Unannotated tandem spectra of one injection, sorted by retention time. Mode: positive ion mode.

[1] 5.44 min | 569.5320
strong (>30%): 569.5356
medium (5-30%): 535.3419 566.5695 551.5201 567.4011
weak (<5%): 553.5079 211.0799 310.3134 333.2482 141.0953 550.4599 239.2424 317.2477 531.3220 283.2834 313.2957 391.3512 141.1276 242.0521 123.0447 284.3470 303.2111

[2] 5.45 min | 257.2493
strong (>30%): 257.2508
medium (5-30%): 103.0732 122.1029 159.1349 97.0636 117.0935 89.0567 109.1006 177.1510 237.2274 131.1077 224.1244 164.1494
weak (<5%): 82.9465 123.1163

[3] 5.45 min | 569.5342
strong (>30%): 569.5298
medium (5-30%): 566.5680 212.2383 300.3067 551.4453 295.2816 185.8889 277.2140 471.3596 439.3941 163.1113 246.2372 284.2977 117.0355 389.3036 530.9966 95.0850 327.3401 441.2270 450.2198 566.4311 209.0827

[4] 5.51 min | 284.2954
strong (>30%): 284.2971
medium (5-30%): 100.9811 267.2089 247.2442 147.1140 215.8864 265.1100 233.9106 139.1135 80.9486 261.8999 85.0650 125.0959 97.0989 172.1745 244.3059 231.0188 281.7770

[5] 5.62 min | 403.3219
strong (>30%): 403.3194
medium (5-30%): 133.9723 378.0069 384.3275 348.9896 401.3308 368.9977 315.2240 369.2653 385.3275 345.1204 401.2369 327.7964 360.3153 296.9839 356.8365 137.0580 401.2051 369.7731 117.9569 175.1124
weak (<5%): 323.3282

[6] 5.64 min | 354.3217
strong (>30%): 331.3021 332.3065 354.3200
medium (5-30%): 99.0606 147.0808 314.2884 313.2928 350.3082 349.3138 115.9649 90.0466 145.1067 288.0201 249.2666 85.1038 113.0789 122.9266 183.1564 117.0730 139.1113 216.9351 296.1866

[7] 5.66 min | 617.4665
strong (>30%): 615.4551 617.4727 540.0046
medium (5-30%): 290.9313 477.9868 476.0010 393.9686 337.2275 371.9872 455.9841 287.9500 335.2177 353.2717 263.2314 614.4545 605.2294 290.0106 558.0172 270.9752 255.9006 607.6607 167.9214

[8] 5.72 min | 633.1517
strong (>30%): 633.1530
medium (5-30%): 373.1071 225.0607
weak (<5%): 357.0651 374.1065 372.1053 355.0717 448.1123 301.0711 223.0702 331.0947 631.4530 447.1451 463.4228 525.1187 356.0691 101.0715 431.0761 209.0090 381.1906 612.2183 332.1181

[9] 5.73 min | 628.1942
strong (>30%): 371.1040 355.0718 223.0645 372.1027 281.0476 356.0764
medium (5-30%): 357.0648 431.0861 373.0971 445.1223 297.0833 446.1242 121.0145 224.0645 332.1082 626.3156 359.0375 299.0609 268.9835 430.0920 360.0470 343.1027

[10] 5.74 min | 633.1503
strong (>30%): 633.1492
medium (5-30%): 373.1013
weak (<5%): 225.0604 630.2320 298.0938 227.0412 356.0702 372.1077 615.4617 374.0910 226.0488 332.1033 593.4254 278.8030 331.1077 344.1096 488.9885 241.0398 342.0204 358.0709 371.0979 297.0799

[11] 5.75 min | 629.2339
strong (>30%): 331.1038 629.2340 343.1046
medium (5-30%): 332.1094 355.0733 356.0667 344.1052
weak (<5%): 297.0835 626.2386 429.0934 372.1051 371.0966 225.0478 321.1360 341.3572 627.2328 267.0018 299.0621 207.0582 316.0847 625.3304 80.9475

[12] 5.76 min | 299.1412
strong (>30%): 299.1405
medium (5-30%): 284.1192 271.1394 240.1258 225.1051 190.0805
weak (<5%): 253.1730 255.1252 163.0525 95.0843 182.0840 254.1445 259.8874 236.1159 245.2225 230.1315 223.0841 254.1180 256.1230 282.1199 228.1238 195.1010

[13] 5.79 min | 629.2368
strong (>30%): 331.1031 629.2350 343.1048
medium (5-30%): 332.1074 344.1068 223.0721 293.0377
weak (<5%): 283.1165 299.1124 391.2078 300.1511 333.1074 331.2247 475.1904 494.9375 297.0923 584.0755 227.1172 361.1136 355.0734 363.1265 175.1465

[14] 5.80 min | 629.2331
strong (>30%): 331.1038 629.2328
medium (5-30%): 343.1016 332.1096 344.1073
weak (<5%): 627.3444 626.3310 331.0642 309.1223 391.1928 627.4218 299.1497 300.1355 615.4857 235.1666 117.0401 329.2476 330.9940 355.0653 582.9846 350.1107 487.3830

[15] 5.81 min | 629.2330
strong (>30%): 331.1048 629.2402 343.1132
medium (5-30%): 332.1034 344.1112 493.3178 267.1262 344.8049 627.4507 295.2646 357.0921 483.3588 626.4792 121.0151 435.2542 242.8518 371.0687 595.4382 223.0694 331.0699 391.2069 558.6116

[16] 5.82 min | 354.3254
strong (>30%): 331.3068 113.0785
medium (5-30%): 313.2933 117.0743 75.0234 295.2809 331.3886 129.1095 109.0975 207.0983 147.0837 261.2283 318.2872 167.1799 311.3156 121.0701 150.9327 298.1887 332.2992 111.0598 145.1049 143.0873

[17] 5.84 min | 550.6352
strong (>30%): 550.6304
medium (5-30%): 515.4490 414.2513 186.9926 548.4417 533.4534 165.8081
weak (<5%): 511.4266 492.3050 327.2011 531.4360 214.0151 516.4673 548.5216 493.7592 437.2898 491.3502 140.0681 325.1186 495.8702 534.4705 279.2213

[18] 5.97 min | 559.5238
strong (>30%): 559.5173
medium (5-30%): 204.0844 381.2986 557.4166 353.8193 349.2416 274.9599 342.7846 487.9025 541.2239 318.9842 540.4046 87.0424 191.1125 272.9471 80.9447 178.0563 276.8123 485.3875 389.9761 489.9119 390.9674

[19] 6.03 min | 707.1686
strong (>30%): 707.1675
medium (5-30%): 373.1030 447.1211 429.1162 256.8192 267.0262 140.0667 356.0556 410.7606 560.4501 355.0715 223.0660 360.0454 548.7311 683.9456 80.9492
weak (<5%): 274.1579 285.8208 368.8040 705.4767 150.9311 292.0339

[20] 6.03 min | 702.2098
strong (>30%): 371.1045 355.0732 223.0654 372.0911 445.1136 216.9259 297.0800 341.0239 431.0879 519.1411 374.1066 430.0744 512.9089 300.0603 699.6859 699.9457
medium (5-30%): 400.3393 281.0484 587.6993 80.9459 197.9280 428.6751

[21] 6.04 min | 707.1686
strong (>30%): 707.1710
medium (5-30%): 447.1322
weak (<5%): 357.0652 355.0746 300.0631 371.1028 239.0996 356.0851 502.7683 373.1108 374.0988 372.0755 408.3622 431.0820 612.9515 445.1223 506.6791 703.3784 240.0943 403.2868 704.4511 513.7972

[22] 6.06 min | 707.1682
strong (>30%): 707.1697
medium (5-30%): 373.1001
weak (<5%): 371.1014 447.1138 446.1240 360.0282 359.0268 357.0720 344.0218 301.0583 704.5143 197.1996 221.0854 431.0811 460.6938 477.1439 372.0974 223.0576 227.0509 269.7348 430.0880 500.3397

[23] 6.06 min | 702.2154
strong (>30%): 355.0689 371.1034 445.1224 372.1006 225.0421 429.0894 356.0727 297.0844
medium (5-30%): 281.0501 446.1292 359.0317 447.1313 285.0133 299.0572 360.0242 298.0814 123.1210 322.0023 286.0140 399.0199 392.1183 483.7176

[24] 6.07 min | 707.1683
strong (>30%): 707.1652
medium (5-30%): 620.6943
weak (<5%): 570.2676 705.5825 669.1804 314.8775 488.7037 362.0401 547.6451 80.9473 592.7975 390.1951 312.9857 427.7766 603.9302 651.8083 284.8141 371.8218 374.0929 382.7739 647.0461 448.1012

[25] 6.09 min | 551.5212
strong (>30%): 298.3487 296.2733 282.2766 137.0567 434.3662 82.9534 511.9417 535.5112 416.6990 512.2891 206.8986 318.7815 514.3937 235.1694 445.0228 447.2532 299.3064 536.5315 518.4717 133.9772 154.9896 518.3596

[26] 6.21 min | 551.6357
strong (>30%): 551.6313
medium (5-30%): 295.2798 182.8950 298.3508 204.0799 421.3048 374.2681 191.0325 247.1637 229.0856 364.7609 242.8590 346.9856 433.3604 298.2825 213.9892 530.5170 489.3268 381.7726 489.4152 495.4657 510.0319

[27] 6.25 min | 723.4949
strong (>30%): 685.4404 686.4330
medium (5-30%): 607.3909 687.4456 663.4541 551.3019 664.4500 587.5853 496.2798 185.8905 684.3696
weak (<5%): 458.7034 555.9525 665.4799 551.3493 553.7413 559.8270 349.1612 388.1303 703.4550 592.8871 719.4759

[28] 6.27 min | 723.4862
strong (>30%): 685.4362 686.4401
medium (5-30%): 663.4589 551.3242 687.4364 664.4534 383.1472 607.3967
weak (<5%): 552.3333 342.7789 439.1987 551.3776

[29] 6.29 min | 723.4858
strong (>30%): 685.4355
medium (5-30%): 686.4390 663.4542 551.3275
weak (<5%): 687.4526 664.4523 607.3784 495.2647 685.3172 665.4514 609.3923 552.3475 608.3882 609.4409

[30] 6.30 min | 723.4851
strong (>30%): 685.4340 686.4378
medium (5-30%): 663.4550 607.3936 664.4543 608.4008 687.4312 551.3306
weak (<5%): 496.2581 495.2687 439.2001 665.4635 383.1468 552.3320

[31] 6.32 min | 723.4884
strong (>30%): 685.4344
medium (5-30%): 686.4395 663.4553 607.3911 664.4577 551.3362
weak (<5%): 665.4634 495.2665 496.2711 552.3234 687.4503 608.3971

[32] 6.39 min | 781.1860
strong (>30%): 781.1889
medium (5-30%): 371.1085 445.1290 281.0527 266.9957 447.1176 358.0726
weak (<5%): 361.0267 373.1048 356.0653 448.1156 299.0624 503.1112 300.0603 355.0701 124.0818 452.7443 298.7078 469.7832 374.0955 613.4434 285.0163

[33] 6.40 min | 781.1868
strong (>30%): 781.1860
medium (5-30%): 373.0974 371.1031 223.0636
weak (<5%): 663.4555 224.0617 359.0307 446.1256 504.1094 355.0776 356.0653 372.1059 445.1353 361.0411 283.0412 429.0961 281.0565 357.0679 664.4767 80.9473 778.4323 768.1713

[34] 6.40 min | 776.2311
strong (>30%): 371.1030 355.0727 429.0856 223.0667 372.1036
medium (5-30%): 445.1179 300.0609 357.0644 297.0837 504.1071 281.0501 446.1197 341.0179 374.0960 505.1208 373.1024 430.0934 356.0786 447.1215 359.0302 659.6402 361.0368

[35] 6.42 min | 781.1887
strong (>30%): 781.1882
medium (5-30%): 372.1034 371.1084 373.0931 300.0571 361.0251
weak (<5%): 445.1173 223.0642 449.1079 504.1132 430.0954 447.1132 375.1101 134.0441 431.1011 280.8215 297.0925 359.0872 376.8887 495.2701 359.0351 429.0951

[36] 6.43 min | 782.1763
strong (>30%): 782.1800
medium (5-30%): 357.0713 388.8033 371.0996 480.3003 124.9953 225.0423 259.0368 355.2489 723.5341 733.1511 621.6931 122.0754 276.8189 355.1002 198.8633 406.8451 372.1025 720.0732 780.2913 118.9642 283.0548

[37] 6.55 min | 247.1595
strong (>30%): 124.0872 125.0914
medium (5-30%): 204.9159 231.0847 233.8684 125.1664 165.1111

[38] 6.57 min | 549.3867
strong (>30%): 298.3470 190.8992 107.9663 391.7893 526.9196 396.9748 477.2820 549.3826 132.9953 118.9696 158.9628 449.9798 382.6923 136.0439 321.8785 331.1176 536.7555 322.8379 362.0055 208.8930 220.7944 361.9265

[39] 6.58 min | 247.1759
strong (>30%): 124.0869
medium (5-30%): 247.1733 125.0891 206.1400 80.9451 101.1201 90.9771 162.9003 230.9900 230.1176
weak (<5%): 166.1165 164.9586 129.9396

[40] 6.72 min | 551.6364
strong (>30%): 551.6324
medium (5-30%): 298.3470 107.9682 368.7965 494.7949 295.3080 409.9907 488.4913 158.9627
weak (<5%): 290.8854 311.7979 143.9993 314.9587 435.1957 212.1024 299.3441 384.0436 225.8878 520.4069 299.2997 351.9145 269.1067

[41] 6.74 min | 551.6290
strong (>30%): 551.6307
medium (5-30%): 299.1266 401.8071 549.2864 439.8187 484.4347 208.9156 416.2626 530.9532 356.7187 254.9751 87.0434 167.0701 505.4602 213.9886 299.2410 441.0272 286.9066 495.0240 309.1606 316.8413 352.0498

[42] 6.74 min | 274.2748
strong (>30%): 274.2774
medium (5-30%): 80.9458 268.9353 107.9660 256.2628 226.2502 90.9744 255.2487 200.9158
weak (<5%): 221.1044 239.0375

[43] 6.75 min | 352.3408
strong (>30%): 329.3245 352.3395
medium (5-30%): 105.0719 330.3309 311.3131 75.0251 87.0627 259.2457 203.1862 94.0347 99.0610 115.0914 153.1645 85.0433 348.3360 251.9043 350.1905 350.1413 260.2483 331.3227 232.2091 269.2621

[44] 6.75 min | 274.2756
strong (>30%): 274.2773
medium (5-30%): 246.1329 80.9452 140.9078 206.8989 237.0591 216.1055 236.0599 241.0058 252.8335

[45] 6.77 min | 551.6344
strong (>30%): 551.6299
medium (5-30%): 196.8645 299.3452 549.4055 299.3077 447.0480 425.3255 268.8321 117.9591 357.1492 523.0959 548.6151 130.0809 546.1805 265.9102 264.9718 435.0188 296.9026 350.2124 218.8593 341.1874 533.6107

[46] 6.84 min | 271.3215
strong (>30%): 271.3189 254.2474 241.1992 124.0872 175.9993 189.1168 150.1042 190.9060

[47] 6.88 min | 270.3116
strong (>30%): 82.9407 162.0580 254.2516 211.1439 80.9461 202.0008
medium (5-30%): 176.0662

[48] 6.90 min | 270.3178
strong (>30%): 270.3177
medium (5-30%): 148.0861 135.0017 187.0096 186.2204 147.0745 85.9979 102.0307
weak (<5%): 134.9763

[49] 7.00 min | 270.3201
strong (>30%): 270.3169
medium (5-30%): 143.1490 254.2487 173.0174 210.9821

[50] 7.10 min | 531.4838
strong (>30%): 531.4904
medium (5-30%): 158.9673 196.8665 206.8934 80.9456 402.9432 489.8084 529.3912 226.9688 226.9981 333.8336 197.9733 219.0852 286.8431 323.1324 258.9843 487.8230 129.9415 135.0172 412.9468 303.8005 303.8351

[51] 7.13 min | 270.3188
strong (>30%): 270.3167
medium (5-30%): 186.2220 254.2424 135.0034 184.8932 181.0451 254.1403

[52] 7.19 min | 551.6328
strong (>30%): 551.6309 80.9465
medium (5-30%): 200.9545 213.9924 216.9272 284.9088 462.9770 247.9191 82.9430 208.8947 323.1616 437.2017 345.0334 158.9654 296.3301 234.0172 457.8729 429.2098 531.5515 547.2993 264.8520 300.1222

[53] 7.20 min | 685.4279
strong (>30%): 685.4371
medium (5-30%): 429.0828 349.0080 206.8942 225.0411 516.8203 246.9682 241.8813 106.9627 459.3031 371.1615 158.9659 262.1189 345.7874 569.3917 647.6604 274.8810 355.0717 524.6782
weak (<5%): 371.0369 413.0098 472.7365

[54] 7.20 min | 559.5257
strong (>30%): 559.5224
medium (5-30%): 147.9961 272.9124 120.9846 175.0316 292.9276 390.1178 226.8263 343.1181 190.9727 138.8996 226.9542 440.7776 500.2292 349.0247 513.4160 557.5059 286.8135 361.9238 475.8191 387.2823 440.8711

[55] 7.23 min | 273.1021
strong (>30%): 271.3214 80.9464 254.2463
medium (5-30%): 270.3115 107.9644 255.1146 264.9055 254.2107 270.8190 121.1042 176.9942 216.0162 157.9758 142.9721 216.0988 137.1329 226.0233 233.9718 229.1491 271.1849 250.9977 82.9446

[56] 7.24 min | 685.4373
strong (>30%): 685.4350
medium (5-30%): 683.5387 374.9753 291.1907 295.0625 158.9652 325.9890 683.4468 429.2905 107.9691 209.0148 222.9061 293.0694 242.9701 280.8061 356.0656 471.7604 350.8239 353.1870 161.0174 423.9763 476.9960

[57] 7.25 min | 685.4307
strong (>30%): 685.4387
medium (5-30%): 683.4432 519.2278 470.0504 309.0751 226.9508 355.0685 484.0270 266.8505 91.0593 429.0818 526.0496 647.0266 187.9955 346.7866 479.7375 683.6257 123.0387 483.8456 82.9462 682.9599 334.8290

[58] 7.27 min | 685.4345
strong (>30%): 685.4374
medium (5-30%): 284.9127 393.8525 272.9126 244.8417 683.4493 392.7975 573.5055 474.7693 389.0343 236.9816 179.1049 195.1388 273.0689 511.2071 569.3910 226.9541 682.8583 147.0670 441.7495 281.8308 409.9536

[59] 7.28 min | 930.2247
strong (>30%): 930.2198
medium (5-30%): 373.1006 281.0489 625.8509 447.1195 355.0707 722.6847 431.0887 268.9977 715.9771 233.0314 308.8877 384.1148 909.0167 593.0212 450.7310 474.2150 621.5674 251.0276 300.0893 359.0634 315.2631

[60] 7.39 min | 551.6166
strong (>30%): 298.3486 208.8840 297.3467 90.9765
medium (5-30%): 419.7699 110.0686 223.1015 80.9459 359.8926 206.8943 213.9838 288.2392 412.8771 481.6879 216.9268 415.1325 416.7587 82.9440 492.9953 549.4053 229.0055 464.9839

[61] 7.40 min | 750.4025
strong (>30%): 709.3763 711.3729 710.3926
medium (5-30%): 712.3962 713.4057 695.3419 226.9479 693.3361 216.9138 712.3596 747.5595 352.8979 107.9650 243.9498 260.9536 342.8678 409.2261 219.0969 462.3250 593.6205 647.5795 694.3708

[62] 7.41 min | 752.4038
strong (>30%): 709.3793 711.3783 710.3893
medium (5-30%): 696.3609 712.3797 216.9263 694.3566 541.0167 177.0117 212.9791 129.0514 170.8098 713.4073 387.2020 289.8661 307.2038 407.9387 529.9297 167.0877 218.9266 363.0724 429.1702

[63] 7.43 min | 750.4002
strong (>30%): 709.3824 711.3834 710.3809
medium (5-30%): 693.3419 712.3944 487.1850 472.1439 219.0920 154.0782 471.1489 490.9403 106.9642 266.8651 454.9265 614.8141 172.0199 216.9227 222.9823 709.1396 442.0186 216.1002 484.8386

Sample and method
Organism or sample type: Homo sapiens
Acquired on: maXis
Project: DrugMetabolism
Accession: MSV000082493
